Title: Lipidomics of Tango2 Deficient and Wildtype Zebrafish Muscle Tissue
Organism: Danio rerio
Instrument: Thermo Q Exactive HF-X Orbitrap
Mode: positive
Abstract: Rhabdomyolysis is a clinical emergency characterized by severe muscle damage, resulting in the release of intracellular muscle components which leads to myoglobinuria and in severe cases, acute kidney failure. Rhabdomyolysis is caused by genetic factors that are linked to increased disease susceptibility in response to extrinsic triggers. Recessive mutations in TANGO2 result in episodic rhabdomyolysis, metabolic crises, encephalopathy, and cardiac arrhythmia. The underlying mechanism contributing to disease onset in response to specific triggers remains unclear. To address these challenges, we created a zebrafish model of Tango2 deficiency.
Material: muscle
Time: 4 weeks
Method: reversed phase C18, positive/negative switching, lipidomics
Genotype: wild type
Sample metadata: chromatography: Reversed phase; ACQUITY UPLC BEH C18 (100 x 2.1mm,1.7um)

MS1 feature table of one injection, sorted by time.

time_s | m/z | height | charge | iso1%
67 | 236.1493 | 4.0e7 | 1 | 10
67 | 485.3587 | 1.9e7 | 1 | 33
67 | 585.3754 | 1.1e7 | 1 | 35
67 | 694.4220 | 3.3e6 | 2 | 66
67 | 650.3951 | 3.1e6 | 1 | 26
67 | 716.4353 | 2.9e6 | - | -
68 | 239.1061 | 2.2e7 | 1 | 10
68 | 599.3904 | 1.6e7 | 1 | 35
68 | 229.1548 | 1.1e7 | - | -
68 | 258.1102 | 9.8e6 | - | -
68 | 316.2120 | 7.3e6 | 1 | 17
68 | 202.1803 | 6.7e6 | - | -
68 | 241.1547 | 5.5e6 | - | -
68 | 415.3206 | 4.2e6 | - | -
68 | 302.1962 | 4.2e6 | - | -
68 | 768.5372 | 2.3e6 | - | -
68 | 397.3103 | 2.3e6 | - | -
69 | 550.3412 | 5.3e7 | 1 | 32
69 | 291.0700 | 2.5e7 | 1 | 12
69 | 470.3842 | 2.2e7 | 1 | 30
69 | 1131.5683 | 1.7e7 | 1 | 58
69 | 1087.6043 | 1.6e7 | 1 | 70
69 | 555.2967 | 1.6e7 | 1 | 29
69 | 1082.6489 | 1.4e7 | 1 | 65
69 | 204.1232 | 1.2e7 | 1 | 11
69 | 1109.5867 | 1.1e7 | 1 | 64
69 | 365.1056 | 8.8e6 | 1 | 22
69 | 1007.6473 | 8.6e6 | 1 | 65
69 | 457.3290 | 7.7e6 | 1 | 27
69 | 381.3153 | 7.6e6 | 1 | 26
69 | 236.0779 | 7.6e6 | - | -
69 | 1029.6293 | 6.7e6 | - | -
69 | 318.0810 | 6.6e6 | - | -
69 | 635.2373 | 6.0e6 | - | -
69 | 497.2933 | 5.5e6 | 1 | 34
69 | 313.0518 | 5.2e6 | - | -
69 | 218.1388 | 4.9e6 | - | -
69 | 261.0880 | 4.5e6 | - | -
69 | 305.2474 | 4.3e6 | - | -
69 | 578.3720 | 4.2e6 | - | -
69 | 985.6654 | 4.1e6 | - | -
69 | 724.2754 | 4.1e6 | 1 | 28
69 | 435.3472 | 4.0e6 | 1 | 22
69 | 306.0808 | 3.9e6 | - | -
69 | 291.2319 | 3.7e6 | - | -
69 | 283.0699 | 2.9e6 | - | -
69 | 232.1544 | 2.7e6 | - | -
69 | 305.1570 | 2.6e6 | - | -
69 | 658.3296 | 2.6e6 | - | -
69 | 702.2936 | 2.4e6 | - | -
69 | 218.0674 | 2.2e6 | - | -
69 | 253.1951 | 2.2e6 | - | -
69 | 801.3934 | 2.2e6 | - | -
70 | 491.3136 | 4.1e7 | 1 | 29
70 | 257.1472 | 1.6e7 | - | -
70 | 1147.5423 | 1.5e7 | 1 | 62
70 | 571.2709 | 9.5e6 | 1 | 36
70 | 1163.5163 | 7.9e6 | 1 | 62
70 | 686.3652 | 7.7e6 | 1 | 37
70 | 1125.5599 | 7.2e6 | 1 | 59
70 | 651.2110 | 6.0e6 | 1 | 33
70 | 1103.5788 | 5.8e6 | 1 | 48
70 | 740.2493 | 5.0e6 | - | -
70 | 702.3395 | 4.9e6 | 1 | 33
70 | 329.0258 | 4.1e6 | - | -
70 | 670.3601 | 4.0e6 | - | -
70 | 708.3475 | 3.6e6 | - | -
70 | 453.2097 | 3.5e6 | - | -
70 | 246.1701 | 3.3e6 | - | -
70 | 400.1167 | 3.1e6 | - | -
70 | 497.2359 | 3.1e6 | - | -
70 | 409.1837 | 3.1e6 | - | -
70 | 365.1575 | 3.1e6 | - | -
70 | 568.4213 | 3.0e6 | - | -
70 | 667.1852 | 3.0e6 | - | -
70 | 648.3786 | 2.7e6 | - | -
70 | 1045.6044 | 2.6e6 | - | -
70 | 322.0548 | 2.6e6 | - | -
70 | 585.2881 | 2.5e6 | - | -
70 | 541.2621 | 2.4e6 | - | -
70 | 1023.6210 | 2.2e6 | - | -
72 | 609.2265 | 3.3e7 | 1 | 34
72 | 307.0440 | 2.6e7 | 1 | 10
72 | 358.2279 | 7.4e6 | - | -
72 | 334.0549 | 2.9e6 | - | -
72 | 570.4369 | 2.5e6 | - | -
72 | 756.2230 | 2.5e6 | - | -
72 | 344.9998 | 2.5e6 | - | -
72 | 273.1211 | 2.4e6 | - | -
73 | 372.2437 | 1.5e7 | 1 | 27
73 | 584.4523 | 7.1e6 | 1 | 39
73 | 416.0907 | 3.5e6 | - | -
74 | 419.1680 | 9.2e6 | 1 | 17
74 | 357.1312 | 5.9e6 | 1 | 18
74 | 882.5696 | 5.1e6 | 1 | 57
74 | 431.1680 | 4.7e6 | 1 | 21
74 | 471.1997 | 4.7e6 | 1 | 21
74 | 664.4103 | 4.3e6 | 1 | 36
74 | 493.2044 | 4.0e6 | - | -
74 | 591.2778 | 3.7e6 | 1 | 25
